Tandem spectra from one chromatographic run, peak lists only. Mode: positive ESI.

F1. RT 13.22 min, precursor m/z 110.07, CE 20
82.06 100
83.06 74
81.05 49
110.07 49
93.05 33

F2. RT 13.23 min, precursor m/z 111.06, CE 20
82.06 100
83.06 77
111.06 74
93.05 38

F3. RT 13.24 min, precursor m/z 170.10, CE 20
96.07 100
170.10 52
109.08 44
97.08 26
95.06 21
126.11 19
124.09 12

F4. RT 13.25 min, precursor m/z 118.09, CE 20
118.09 100

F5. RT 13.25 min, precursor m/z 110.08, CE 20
83.06 100
82.06 86
81.05 51
110.08 43
93.05 32

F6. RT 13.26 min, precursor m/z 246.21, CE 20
246.21 100

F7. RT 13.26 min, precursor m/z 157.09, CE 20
110.08 100
83.06 21
93.05 11
82.06 10
95.06 8
111.08 5
81.05 3

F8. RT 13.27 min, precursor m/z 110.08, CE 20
83.06 100
82.06 94
110.08 84
81.05 53
93.05 39

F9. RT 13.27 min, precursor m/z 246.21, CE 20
246.21 100
88.08 25
228.20 23
70.07 20

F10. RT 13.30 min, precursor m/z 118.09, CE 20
118.09 100

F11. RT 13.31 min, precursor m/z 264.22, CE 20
246.21 100

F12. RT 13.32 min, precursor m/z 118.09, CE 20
118.09 100

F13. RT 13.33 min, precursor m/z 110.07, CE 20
82.06 100
83.06 63
81.05 45
110.08 44

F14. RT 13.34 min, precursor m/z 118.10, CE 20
118.09 100

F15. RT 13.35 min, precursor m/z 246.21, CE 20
246.21 100
88.08 19

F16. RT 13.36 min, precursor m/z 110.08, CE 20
82.06 100
83.06 77
81.05 68
110.08 53

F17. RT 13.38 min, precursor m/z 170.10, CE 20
96.07 100
170.10 43
109.08 37
126.11 32
95.06 26
124.09 24
97.08 20
81.05 14

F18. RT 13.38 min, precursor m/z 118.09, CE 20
118.09 100

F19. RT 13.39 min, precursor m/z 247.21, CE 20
246.21 100

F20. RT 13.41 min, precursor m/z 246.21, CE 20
246.21 100
88.08 27
106.09 20
70.07 18

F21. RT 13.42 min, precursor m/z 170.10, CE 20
96.07 100
170.10 40
109.08 30
95.07 26
126.11 19

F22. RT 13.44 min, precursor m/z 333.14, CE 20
178.06 100

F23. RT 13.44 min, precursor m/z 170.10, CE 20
96.07 100
95.07 42
170.10 37
126.11 31
109.08 30
124.09 19
97.08 18

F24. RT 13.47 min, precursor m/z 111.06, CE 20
83.06 100
82.06 82
111.06 64

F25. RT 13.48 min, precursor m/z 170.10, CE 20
96.07 100
95.06 44
109.08 31
170.10 26
97.08 17
126.11 15

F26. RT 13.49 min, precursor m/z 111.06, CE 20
82.06 100
83.06 87
111.06 68

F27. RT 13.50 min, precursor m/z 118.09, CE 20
118.09 100

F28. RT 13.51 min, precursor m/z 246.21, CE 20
246.21 100
88.08 24

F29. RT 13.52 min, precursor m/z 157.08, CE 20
110.08 100
83.06 18
93.05 11
82.06 9
95.07 7
111.08 5

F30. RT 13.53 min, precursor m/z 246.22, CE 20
246.21 100
228.20 22

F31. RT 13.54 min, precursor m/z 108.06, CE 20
83.06 100
82.06 81
81.05 74

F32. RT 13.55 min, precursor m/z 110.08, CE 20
83.06 100
82.06 99
110.08 66

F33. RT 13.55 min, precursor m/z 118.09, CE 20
118.09 100

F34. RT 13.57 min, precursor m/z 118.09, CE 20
118.09 100

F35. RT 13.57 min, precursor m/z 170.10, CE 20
96.07 100
170.10 48
109.08 33
95.06 31

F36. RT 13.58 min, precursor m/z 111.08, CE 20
82.06 100
83.06 79
111.06 49

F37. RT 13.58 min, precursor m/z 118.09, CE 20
118.09 100

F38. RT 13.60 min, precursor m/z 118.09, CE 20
118.09 100

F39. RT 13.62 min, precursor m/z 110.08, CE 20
82.06 100
83.06 55
110.08 54

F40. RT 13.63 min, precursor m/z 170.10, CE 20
96.07 100
170.10 50
109.08 44
95.07 29
97.08 26

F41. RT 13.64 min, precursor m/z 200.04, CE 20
98.98 100

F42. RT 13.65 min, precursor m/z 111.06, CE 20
111.06 100
82.06 79
81.05 78

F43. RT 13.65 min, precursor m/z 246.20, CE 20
246.21 100
88.08 24
70.07 22

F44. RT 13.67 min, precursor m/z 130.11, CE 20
111.06 100

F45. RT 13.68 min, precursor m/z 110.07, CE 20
83.06 100
82.06 99

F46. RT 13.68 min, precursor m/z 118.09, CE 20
118.09 100
72.09 38

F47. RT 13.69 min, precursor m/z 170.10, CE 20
96.07 100
170.10 37
109.08 30
95.06 29
97.08 28

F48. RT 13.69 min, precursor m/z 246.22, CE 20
246.21 100

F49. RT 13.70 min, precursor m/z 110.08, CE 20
83.06 100
82.06 64
110.08 38

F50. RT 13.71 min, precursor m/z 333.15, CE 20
178.07 100

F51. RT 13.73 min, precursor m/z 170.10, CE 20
96.07 100
170.10 59
124.09 52
95.06 45
109.08 42

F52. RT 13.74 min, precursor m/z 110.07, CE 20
82.06 100
83.06 80

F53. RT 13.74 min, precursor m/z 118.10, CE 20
118.09 100

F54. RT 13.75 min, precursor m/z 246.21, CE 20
246.21 100
228.20 23
88.08 23

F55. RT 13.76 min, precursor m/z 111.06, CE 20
83.06 100
82.06 79
111.06 63

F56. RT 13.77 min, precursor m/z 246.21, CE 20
246.21 100
88.08 29
228.20 25

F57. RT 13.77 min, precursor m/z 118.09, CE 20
118.09 100

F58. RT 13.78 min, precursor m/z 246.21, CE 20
246.21 100
228.20 27
88.08 24

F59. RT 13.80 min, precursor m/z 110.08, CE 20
83.06 100
82.06 78
110.08 56

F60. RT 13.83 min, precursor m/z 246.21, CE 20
246.21 100
88.08 21

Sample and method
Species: Homo sapiens
Acquired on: Bruker Impact II QqTOF
Method: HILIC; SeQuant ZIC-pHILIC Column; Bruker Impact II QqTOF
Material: serum
Clinical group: compensated NAFLD-related cirrhosis
Run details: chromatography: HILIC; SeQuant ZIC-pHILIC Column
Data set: Cirrhosis-related metabolomics study
Repository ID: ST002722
